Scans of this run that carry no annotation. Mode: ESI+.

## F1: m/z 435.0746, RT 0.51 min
* 120.0807 (27)
* 166.0862 (24)
* 229.0320 (100)
* 230.0349 (10)
* 243.0859 (5)

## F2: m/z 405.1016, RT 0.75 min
* 109.0307 (5)
* 153.0566 (5)
* 185.0951 (5)
* 213.0745 (4)
* 215.0189 (46)
* 229.0271 (4)
* 242.1016 (7)
* 243.0466 (22)
* 257.0624 (5)
* 287.0758 (5)
* 287.1082 (7)
* 299.0441 (4)
* 315.1094 (5)
* 317.0579 (6)
* 341.0540 (6)
* 345.0761 (8)
* 359.0611 (22)
* 359.0938 (9)
* 387.0928 (8)
* 405.1004 (100)

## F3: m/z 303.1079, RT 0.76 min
* 95.0486 (22)
* 96.0530 (4)
* 99.0442 (5)
* 109.0264 (10)
* 121.0294 (31)
* 127.0381 (9)
* 137.0625 (4)
* 139.0390 (100)
* 140.0419 (12)

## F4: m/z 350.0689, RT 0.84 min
* 111.0032 (23)
* 120.0074 (33)
* 134.0047 (34)
* 139.0025 (22)
* 143.0102 (74)
* 144.0078 (21)
* 146.0053 (16)
* 148.0211 (23)
* 153.0128 (38)
* 156.9986 (25)
* 157.0258 (100)
* 157.0491 (18)
* 158.9953 (24)
* 166.0023 (56)
* 167.9995 (24)
* 173.0116 (19)
* 177.0065 (21)
* 180.0194 (16)
* 182.0165 (27)
* 189.0058 (29)
* 191.0230 (28)
* 203.0214 (96)
* 205.0176 (25)
* 217.0365 (26)
* 219.0337 (17)
* 233.0338 (20)
* 240.0400 (43)
* 251.0434 (16)

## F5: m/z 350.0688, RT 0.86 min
* 111.0052 (22)
* 120.0073 (41)
* 129.0175 (24)
* 134.0062 (18)
* 139.0027 (44)
* 143.0097 (48)
* 144.0080 (28)
* 153.0124 (44)
* 156.9987 (41)
* 157.0256 (83)
* 157.0484 (17)
* 158.9960 (21)
* 166.0030 (53)
* 167.0280 (17)
* 168.0004 (16)
* 171.0122 (19)
* 177.0062 (28)
* 180.0182 (32)
* 189.0056 (26)
* 191.0208 (27)
* 203.0212 (100)
* 205.0033 (23)
* 205.0381 (20)
* 217.0361 (31)
* 233.0338 (31)
* 240.0389 (32)
* 251.0444 (31)
* 295.0345 (16)

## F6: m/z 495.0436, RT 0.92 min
* 136.9897 (26)
* 146.0594 (15)
* 149.9602 (13)
* 159.9823 (20)
* 160.9903 (12)
* 167.9726 (12)
* 169.0505 (22)
* 173.9983 (17)
* 177.9920 (44)
* 178.9994 (14)
* 187.0062 (25)
* 188.0711 (100)
* 191.0002 (13)
* 192.0084 (19)
* 201.9926 (19)
* 202.9999 (39)
* 204.0062 (13)
* 205.0149 (15)
* 205.0969 (20)
* 220.0036 (23)
* 221.0108 (48)
* 230.9948 (34)
* 233.9825 (15)
* 247.9973 (68)
* 249.0059 (23)
* 292.9977 (24)
* 297.0050 (16)
* 388.9839 (12)

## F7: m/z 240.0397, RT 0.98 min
* 68.9972 (5)
* 111.0069 (46)
* 115.0049 (4)
* 115.0382 (9)
* 120.0083 (14)
* 129.0177 (32)
* 133.0499 (10)
* 139.0028 (100)
* 140.0067 (6)
* 157.0129 (18)
* 157.0495 (26)
* 185.0440 (7)

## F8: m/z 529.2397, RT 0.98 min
* 146.0601 (10)
* 188.0709 (100)
* 189.0743 (15)
* 205.0974 (25)

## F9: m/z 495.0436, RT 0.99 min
* 118.9770 (5)
* 136.9906 (13)
* 146.0598 (15)
* 159.0928 (6)
* 159.9815 (6)
* 160.9900 (7)
* 177.9924 (12)
* 178.9994 (5)
* 187.0061 (10)
* 188.0709 (100)
* 192.0050 (5)
* 203.0022 (11)
* 205.0147 (7)
* 205.0964 (22)
* 206.9962 (7)
* 220.0032 (6)
* 221.0110 (24)
* 230.9954 (17)
* 245.0130 (6)
* 247.9955 (13)
* 249.0052 (10)
* 250.9840 (5)
* 273.0044 (5)
* 292.9954 (14)
* 297.0022 (8)
* 311.0110 (8)
* 315.0126 (5)
* 387.0032 (5)

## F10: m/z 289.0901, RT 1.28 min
* 81.0344 (7)
* 98.9763 (5)
* 127.0419 (6)
* 129.0137 (6)
* 131.9757 (5)
* 143.0116 (19)
* 144.1059 (6)
* 154.0078 (4)
* 161.0139 (5)
* 178.9656 (5)
* 185.0462 (7)
* 221.0357 (5)
* 289.0887 (100)

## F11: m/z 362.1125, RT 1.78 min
* 103.0541 (12)
* 131.0492 (100)
* 132.0532 (9)
* 163.0757 (18)
* 219.0179 (9)
* 237.0284 (16)

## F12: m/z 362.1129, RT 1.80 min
* 98.9753 (5)
* 103.0539 (20)
* 131.0494 (100)
* 132.0528 (12)
* 163.0756 (26)
* 201.0062 (5)
* 219.0182 (11)
* 237.0288 (19)
* 255.0393 (5)

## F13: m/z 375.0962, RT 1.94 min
* 127.0384 (43)
* 149.0590 (5)
* 151.0401 (7)
* 199.0240 (5)
* 199.0574 (100)
* 200.0601 (5)
* 213.0725 (30)
* 214.0766 (6)

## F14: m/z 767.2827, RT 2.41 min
* 97.0268 (8)
* 127.0390 (9)
* 135.0662 (31)
* 141.0563 (17)
* 144.1001 (24)
* 153.0477 (5)
* 153.0763 (100)
* 154.0781 (6)
* 163.0578 (5)
* 169.0493 (22)
* 177.0749 (6)
* 201.0757 (46)
* 207.0645 (6)
* 219.0871 (12)
* 265.0744 (6)
* 283.0853 (24)
* 301.0960 (6)
* 353.1406 (7)
* 361.1444 (10)
* 365.1283 (6)

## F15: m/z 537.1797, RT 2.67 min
* 257.0636 (21)
* 303.1056 (100)
* 304.1086 (14)

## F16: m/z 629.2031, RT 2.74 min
* 185.0419 (4)
* 232.0697 (5)
* 233.0778 (5)
* 257.0640 (12)
* 395.1312 (100)
* 396.1366 (24)
* 397.1441 (7)

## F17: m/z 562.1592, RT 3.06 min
* 133.0658 (13)
* 161.0601 (100)
* 162.0637 (12)
* 193.0869 (59)
* 194.0898 (10)
* 243.0820 (4)
* 345.1167 (19)
* 399.2251 (15)

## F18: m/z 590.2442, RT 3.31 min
* 185.0411 (6)
* 264.1613 (5)
* 265.1056 (12)
* 268.1181 (6)
* 278.1729 (5)
* 296.1868 (5)
* 306.1700 (11)
* 323.1970 (4)
* 324.1798 (23)
* 325.1848 (6)
* 342.1900 (7)
* 345.1153 (100)
* 346.1183 (19)
* 427.1581 (31)
* 428.1590 (4)
* 590.2384 (7)

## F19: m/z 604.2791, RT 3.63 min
* 131.0489 (11)
* 160.0427 (5)
* 161.0589 (6)
* 178.0536 (8)
* 215.1431 (15)
* 217.1591 (78)
* 218.1625 (11)
* 249.1319 (26)
* 250.1337 (5)
* 321.1525 (42)
* 322.1577 (10)
* 338.1788 (100)
* 339.1818 (22)
* 340.1768 (6)
* 356.1898 (29)
* 357.1936 (6)

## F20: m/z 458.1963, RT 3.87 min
* 123.1165 (4)
* 151.0389 (4)
* 151.1121 (12)
* 162.0221 (4)
* 179.0488 (6)
* 313.0713 (39)
* 314.0789 (8)
* 325.0730 (6)
* 327.0872 (6)
* 328.0583 (8)
* 343.0820 (100)
* 353.1021 (10)
* 355.0826 (5)
* 367.0826 (16)
* 373.0928 (14)
* 381.0979 (6)
* 385.0951 (4)
* 397.0929 (10)
* 409.0924 (12)
* 427.1032 (33)
* 445.1129 (20)

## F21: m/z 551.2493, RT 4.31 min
* 131.0504 (14)
* 133.0660 (12)
* 137.0610 (10)
* 149.0961 (11)
* 161.0595 (100)
* 162.0653 (13)
* 185.0998 (10)
* 187.0739 (19)
* 205.0492 (15)
* 207.0684 (13)
* 211.1119 (11)
* 225.0915 (13)
* 279.1404 (13)
* 313.1546 (11)
* 317.0881 (12)
* 321.1860 (10)
* 339.1991 (14)
* 341.2128 (10)
* 349.1484 (10)
* 351.1632 (16)
* 367.1857 (18)
* 369.2086 (11)
* 391.1018 (21)
* 391.1901 (11)
* 409.2013 (21)
* 427.2054 (12)
* 487.2285 (16)
* 515.2280 (10)

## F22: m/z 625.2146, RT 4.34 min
* 317.0689 (4)
* 317.1029 (12)
* 477.9890 (4)
* 540.0065 (11)
* 558.0177 (4)
* 622.0290 (100)
* 623.0325 (22)

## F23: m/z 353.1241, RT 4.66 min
* 105.0339 (29)
* 113.0241 (4)
* 175.0399 (11)
* 203.0354 (12)
* 215.0329 (5)
* 218.0199 (11)
* 231.0294 (100)
* 232.0325 (17)
* 233.0449 (44)
* 234.0508 (10)

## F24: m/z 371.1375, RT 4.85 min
* 95.0502 (6)
* 105.0337 (100)
* 106.0371 (12)
* 111.0089 (6)
* 161.0584 (6)
* 167.0705 (14)
* 175.0364 (9)
* 187.0747 (5)
* 207.0640 (10)

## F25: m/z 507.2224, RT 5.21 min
* 131.0503 (3)
* 137.0559 (5)
* 147.0455 (6)
* 243.0978 (3)
* 245.0623 (4)
* 259.1736 (3)
* 271.0432 (5)
* 289.0555 (18)
* 290.0552 (3)
* 291.0576 (3)
* 421.2198 (12)
* 422.2219 (3)
* 445.2206 (3)
* 461.2193 (3)
* 463.2325 (52)
* 464.2329 (18)
* 465.2414 (6)
* 505.2069 (3)
* 507.2215 (100)

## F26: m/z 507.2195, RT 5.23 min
* 127.0411 (2)
* 227.0513 (3)
* 289.0548 (12)
* 421.2233 (9)
* 422.2238 (3)
* 463.2319 (55)
* 464.2335 (16)
* 465.2430 (4)
* 507.2210 (100)

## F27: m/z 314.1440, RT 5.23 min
* 105.0333 (23)
* 147.0404 (5)
* 149.0603 (60)
* 150.0631 (13)
* 169.0384 (6)
* 199.0685 (4)
* 202.0879 (5)
* 211.0816 (6)
* 216.0885 (8)
* 220.0833 (9)
* 250.1160 (6)
* 278.1322 (11)
* 288.0851 (7)
* 292.1317 (100)
* 293.1356 (5)
* 305.1401 (16)
* 314.1441 (41)

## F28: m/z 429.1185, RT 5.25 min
* 77.0382 (6)
* 95.0509 (6)
* 105.0334 (100)
* 106.0364 (11)
* 124.0882 (5)
* 244.1705 (20)
* 245.1761 (5)
* 260.1656 (18)
* 261.1668 (4)

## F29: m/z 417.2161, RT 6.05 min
* 290.1335 (7)
* 299.1454 (4)
* 346.6788 (12)
* 347.1808 (11)
* 347.6735 (4)
* 360.6786 (5)
* 374.7121 (10)
* 388.7010 (7)
* 403.2164 (13)
* 403.7191 (4)
* 408.2070 (7)
* 417.2162 (100)

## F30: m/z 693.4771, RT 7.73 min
* 184.0740 (11)
* 693.4789 (100)

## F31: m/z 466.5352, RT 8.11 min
* 83.0872 (2)
* 98.9855 (2)
* 127.0161 (4)
* 155.0099 (4)
* 183.0433 (8)
* 339.2934 (12)
* 466.5347 (100)

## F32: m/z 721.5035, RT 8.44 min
* 109.1037 (5)
* 135.1164 (6)
* 148.9970 (19)
* 149.1306 (5)
* 183.0429 (4)
* 184.0718 (5)
* 313.2740 (6)
* 335.2546 (7)
* 339.2843 (5)
* 535.4026 (4)
* 549.4330 (5)
* 549.4902 (39)
* 550.4960 (19)
* 551.4986 (7)
* 573.4861 (9)
* 575.5098 (13)
* 576.5080 (5)
* 577.5197 (23)
* 578.5247 (12)
* 579.5251 (6)
* 595.4727 (27)
* 596.4726 (13)
* 597.4927 (8)
* 598.4764 (4)
* 599.5040 (18)
* 721.5083 (100)

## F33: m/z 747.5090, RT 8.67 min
* 95.0836 (4)
* 148.9957 (16)
* 195.0034 (7)
* 263.2481 (6)
* 265.2547 (11)
* 311.2594 (8)
* 573.4885 (71)
* 574.4905 (24)
* 575.5014 (100)
* 576.5108 (41)
* 577.5120 (8)
* 604.5398 (5)
* 618.4528 (5)
* 619.4551 (4)
* 621.4888 (8)
* 744.4620 (11)
* 745.4846 (8)

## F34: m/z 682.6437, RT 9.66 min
* 100.1127 (8)
* 262.2546 (7)
* 280.2646 (7)
* 298.2759 (7)
* 364.3562 (17)
* 381.3849 (100)
* 382.3899 (26)
* 645.5316 (5)
* 645.6288 (99)
* 646.6317 (42)
* 647.6344 (11)
* 663.6393 (9)
* 664.6256 (17)
* 665.6291 (7)

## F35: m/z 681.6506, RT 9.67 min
* 100.1116 (5)
* 262.2498 (14)
* 280.2668 (21)
* 298.2743 (13)
* 337.1008 (7)
* 364.3558 (19)
* 365.1369 (9)
* 381.3863 (100)
* 382.3857 (25)
* 383.3974 (5)
* 384.3785 (7)
* 645.6302 (71)
* 646.6337 (46)
* 647.6426 (8)
* 664.6334 (18)
* 665.6268 (6)

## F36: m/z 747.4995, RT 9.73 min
* 121.1029 (8)
* 135.1168 (9)
* 148.9969 (63)
* 184.0741 (100)
* 185.0781 (17)
* 195.0060 (15)
* 265.2555 (8)
* 339.2891 (7)
* 465.2382 (9)
* 469.2641 (8)
* 573.4894 (23)
* 574.4983 (10)
* 575.5047 (84)
* 576.5103 (39)
* 577.5113 (12)
* 599.4980 (17)
* 600.5114 (11)
* 601.5169 (13)
* 603.5367 (16)
* 604.5356 (8)
* 605.5482 (17)
* 621.4815 (33)
* 622.4857 (22)
* 623.4958 (18)
* 624.5054 (9)
* 744.4672 (17)
* 745.4941 (12)
* 747.4925 (54)

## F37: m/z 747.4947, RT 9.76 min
* 148.9976 (56)
* 167.0092 (6)
* 184.0741 (100)
* 195.0035 (13)
* 265.2538 (6)
* 311.2557 (7)
* 313.2715 (5)
* 465.2460 (6)
* 469.2654 (6)
* 572.4756 (5)
* 573.4877 (23)
* 574.4950 (10)
* 575.5032 (54)
* 576.5069 (24)
* 577.5163 (9)
* 599.5068 (9)
* 601.5154 (16)
* 602.5202 (6)
* 603.5355 (12)
* 604.5399 (5)
* 605.5475 (13)
* 606.5565 (7)
* 621.4874 (34)
* 622.4932 (11)
* 623.5023 (13)
* 744.4725 (10)
* 745.4833 (13)
* 747.4985 (32)

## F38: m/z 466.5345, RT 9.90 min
* 464.5169 (10)
* 466.5365 (100)

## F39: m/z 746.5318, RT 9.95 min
* 135.1189 (4)
* 148.9980 (35)
* 167.0091 (8)
* 184.0733 (100)
* 185.0755 (5)
* 195.0036 (19)
* 465.2393 (7)
* 505.3435 (6)
* 563.3738 (5)
* 571.4725 (21)
* 572.4777 (9)
* 573.4882 (14)
* 574.4993 (5)
* 575.5023 (36)
* 576.5065 (14)
* 577.5072 (5)
* 599.5032 (9)
* 600.5037 (7)
* 601.5177 (16)
* 602.5184 (9)
* 603.5375 (10)
* 605.5498 (8)
* 621.4893 (21)
* 622.4873 (5)
* 623.5006 (8)
* 743.4672 (13)
* 744.4613 (7)
* 744.5600 (6)

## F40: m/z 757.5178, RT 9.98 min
* 184.0739 (100)
* 185.0791 (6)
* 573.4902 (11)
* 574.4972 (4)
* 575.5096 (4)
* 755.4675 (5)
* 757.5186 (25)

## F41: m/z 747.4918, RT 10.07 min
* 148.9978 (59)
* 167.0083 (9)
* 184.0738 (100)
* 185.0772 (5)
* 195.0034 (8)
* 265.2522 (5)
* 311.2555 (7)
* 571.4770 (5)
* 572.4739 (23)
* 573.4879 (18)
* 574.4960 (8)
* 575.5048 (46)
* 576.5091 (16)
* 577.5140 (7)
* 599.5079 (8)
* 600.5046 (7)
* 601.5213 (24)
* 602.5208 (13)
* 603.5334 (9)
* 604.5412 (6)
* 605.5492 (10)
* 621.4840 (36)
* 622.4926 (14)
* 623.4941 (19)
* 624.4985 (11)
* 744.4763 (10)
* 745.4713 (17)
* 747.4932 (34)

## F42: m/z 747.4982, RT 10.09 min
* 123.1170 (7)
* 148.9980 (62)
* 167.0104 (6)
* 184.0740 (100)
* 185.0762 (7)
* 195.0042 (11)
* 265.2532 (7)
* 465.2423 (6)
* 572.4784 (22)
* 573.4882 (16)
* 574.4962 (7)
* 575.5043 (47)
* 576.5034 (20)
* 599.5063 (12)
* 601.5211 (31)
* 602.5248 (16)
* 603.5363 (8)
* 605.5521 (14)
* 606.5562 (9)
* 619.4622 (8)
* 621.4865 (36)
* 622.4915 (11)
* 623.4976 (20)
* 624.5093 (8)
* 744.4714 (9)
* 745.4778 (22)
* 745.5527 (6)
* 747.4899 (38)

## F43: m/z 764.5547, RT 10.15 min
* 108.0882 (7)
* 115.0753 (5)
* 117.0907 (11)
* 120.9682 (6)
* 157.1240 (6)
* 166.1301 (5)
* 175.1319 (11)
* 176.9959 (5)
* 184.0735 (79)
* 195.0040 (100)
* 233.1803 (7)
* 313.2734 (7)
* 439.2216 (5)
* 457.2328 (11)
* 571.4744 (13)
* 572.4772 (10)
* 573.4912 (14)
* 575.5015 (36)
* 576.5068 (13)
* 577.5125 (12)
* 593.4557 (13)
* 595.4766 (5)
* 627.5198 (5)
* 704.6119 (11)
* 705.6216 (10)
* 761.5876 (8)
* 762.5108 (8)

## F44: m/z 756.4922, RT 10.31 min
* 87.0441 (5)
* 183.0427 (3)
* 184.0733 (60)
* 185.0751 (4)
* 194.9998 (4)
* 313.2726 (3)
* 337.1691 (3)
* 417.2393 (3)
* 473.1665 (3)
* 475.2876 (6)
* 476.2961 (4)
* 533.3282 (4)
* 571.4752 (5)
* 573.4860 (27)
* 574.4970 (8)
* 575.5076 (8)
* 591.3684 (5)
* 599.5023 (5)
* 627.5280 (8)
* 628.5343 (5)
* 629.5447 (4)
* 631.5709 (5)
* 632.5748 (5)
* 649.4173 (3)
* 650.4235 (3)
* 707.4626 (4)
* 733.4995 (4)
* 756.4918 (100)

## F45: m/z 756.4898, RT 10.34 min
* 87.0439 (4)
* 99.1178 (3)
* 183.0444 (7)
* 184.0741 (67)
* 239.2380 (3)
* 261.2249 (4)
* 337.1700 (4)
* 337.2756 (4)
* 359.2090 (5)
* 417.2515 (4)
* 475.2852 (3)
* 533.3367 (3)
* 573.4893 (26)
* 574.4937 (7)
* 575.5015 (11)
* 576.5079 (3)
* 591.3619 (3)
* 599.4913 (3)
* 627.5291 (8)
* 629.5466 (5)
* 631.5662 (9)
* 649.4178 (5)
* 733.4960 (3)
* 734.0024 (5)
* 756.4899 (100)

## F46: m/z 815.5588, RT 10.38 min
* 175.1327 (2)
* 184.0757 (4)
* 186.1250 (4)
* 329.1642 (2)
* 331.2108 (3)
* 337.0978 (2)
* 389.2513 (3)
* 447.2896 (4)
* 505.3336 (4)
* 563.3785 (4)
* 573.4896 (5)
* 575.5010 (3)
* 599.4936 (2)
* 621.4214 (3)
* 629.5540 (4)
* 631.5665 (2)
* 679.4584 (3)
* 687.6166 (3)
* 737.5085 (3)
* 795.5681 (2)
* 815.5616 (100)

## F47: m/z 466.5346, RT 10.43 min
* 242.2833 (5)
* 466.5354 (100)

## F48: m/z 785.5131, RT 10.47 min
* 87.0442 (5)
* 184.0738 (92)
* 185.0753 (5)
* 475.2892 (7)
* 533.3214 (4)
* 534.3350 (4)
* 591.3785 (4)
* 597.4856 (45)
* 598.4885 (23)
* 599.5009 (13)
* 600.5144 (6)
* 601.5207 (13)
* 602.5245 (7)
* 649.4135 (4)
* 762.5089 (4)
* 782.5776 (4)
* 785.5129 (100)

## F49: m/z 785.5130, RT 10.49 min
* 87.0443 (7)
* 135.1151 (4)
* 183.0417 (7)
* 184.0737 (100)
* 185.0779 (8)
* 263.2382 (4)
* 475.2943 (7)
* 533.3319 (4)
* 591.3792 (5)
* 597.4872 (60)
* 598.4869 (26)
* 599.4996 (17)
* 601.5174 (14)
* 602.5244 (4)
* 707.4651 (4)
* 782.5656 (5)
* 783.4440 (4)
* 785.5135 (98)

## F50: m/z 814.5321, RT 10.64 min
* 81.0343 (2)
* 87.0424 (4)
* 99.0810 (3)
* 118.0881 (2)
* 157.1238 (3)
* 200.1202 (4)
* 341.1922 (2)
* 359.2068 (5)
* 417.2471 (5)
* 418.2548 (2)
* 475.2555 (2)
* 475.2879 (4)
* 533.3250 (6)
* 534.3423 (2)
* 575.5074 (3)
* 589.3594 (2)
* 591.3726 (5)
* 597.4827 (3)
* 599.5081 (2)
* 629.5486 (2)
* 649.4045 (5)
* 650.4187 (2)
* 687.6355 (3)
* 707.4513 (2)
* 765.4905 (5)
* 791.5352 (3)
* 792.5330 (2)
* 814.5344 (100)

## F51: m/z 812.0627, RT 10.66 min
* 87.0444 (81)
* 149.0002 (43)
* 157.1236 (55)
* 175.1333 (63)
* 184.0728 (48)
* 229.1439 (56)
* 329.2518 (63)
* 417.2492 (100)
* 475.2834 (90)
* 476.2933 (73)
* 533.3353 (98)
* 591.3704 (63)
* 592.3751 (44)
* 597.4879 (71)
* 598.5014 (56)
* 649.4135 (88)
* 687.6274 (48)
* 707.4478 (96)
* 792.5222 (63)

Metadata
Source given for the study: food metagenome
Mass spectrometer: maXis
Study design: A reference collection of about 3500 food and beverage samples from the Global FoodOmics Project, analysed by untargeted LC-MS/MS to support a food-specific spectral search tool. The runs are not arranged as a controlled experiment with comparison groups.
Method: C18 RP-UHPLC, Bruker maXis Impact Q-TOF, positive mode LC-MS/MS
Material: food and beverage
Extract: ethanol
Study: Global Foodomics dataset 3500
Accession: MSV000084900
